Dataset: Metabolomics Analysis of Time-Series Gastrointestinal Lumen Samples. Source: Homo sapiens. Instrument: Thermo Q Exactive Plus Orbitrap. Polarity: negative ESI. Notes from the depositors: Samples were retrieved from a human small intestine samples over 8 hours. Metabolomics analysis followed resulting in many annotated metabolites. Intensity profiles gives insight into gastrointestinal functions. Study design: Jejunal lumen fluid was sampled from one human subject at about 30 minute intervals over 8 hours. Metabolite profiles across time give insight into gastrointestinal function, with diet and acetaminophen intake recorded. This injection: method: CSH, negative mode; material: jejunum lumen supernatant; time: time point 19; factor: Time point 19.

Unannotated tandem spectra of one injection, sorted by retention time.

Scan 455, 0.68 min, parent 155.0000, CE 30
m/z | 72.9914
Abund | 100

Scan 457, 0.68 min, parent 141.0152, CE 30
m/z | 75.8429 | 94.1740 | 132.0614 | 141.0190
Abund | 38 | 48 | 42 | 100

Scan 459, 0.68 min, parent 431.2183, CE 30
m/z | 197.8035 | 277.1797 | 373.7618 | 395.2408 | 412.8266 | 416.0089
Abund | 28 | 8 | 7 | 100 | 29 | 6

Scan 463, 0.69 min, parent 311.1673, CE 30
m/z | 183.0103 | 274.8796 | 292.8913 | 311.1670
Abund | 6 | 2 | 1 | 100

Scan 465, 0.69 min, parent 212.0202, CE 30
m/z | 92.0488 | 134.0267 | 136.0419 | 140.9997 | 146.0957 | 148.1114 | 156.0107
Abund | 33 | 5 | 22 | 33 | 47 | 100 | 19

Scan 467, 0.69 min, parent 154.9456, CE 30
m/z | 72.9914 | 73.9129 | 103.9886 | 154.9456
Abund | 1 | 1 | 1 | 100

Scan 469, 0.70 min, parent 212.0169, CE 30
m/z | 92.0489 | 134.0264 | 136.0418 | 140.9998 | 146.0957 | 148.1114 | 156.0109 | 212.0140
Abund | 35 | 6 | 25 | 35 | 50 | 100 | 22 | 6

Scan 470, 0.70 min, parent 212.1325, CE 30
m/z | 92.0488 | 136.0420 | 140.9996 | 146.0956 | 148.1113 | 156.0107
Abund | 34 | 27 | 34 | 54 | 100 | 27

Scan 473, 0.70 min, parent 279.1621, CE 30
m/z | 96.9586 | 176.9284 | 178.9239 | 196.9336 | 198.9156 | 279.1622
Abund | 32 | 5 | 3 | 11 | 12 | 100

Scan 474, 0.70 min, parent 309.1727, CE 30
m/z | 96.9584 | 197.0405 | 239.7912 | 304.2072 | 309.1727
Abund | 18 | 5 | 1 | 1 | 100

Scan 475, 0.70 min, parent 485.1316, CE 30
m/z | 72.5010 | 79.7144 | 144.1866 | 203.0282 | 311.1672
Abund | 2 | 2 | 2 | 3 | 100

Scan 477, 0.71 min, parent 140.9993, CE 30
m/z | 95.4649
Abund | 100
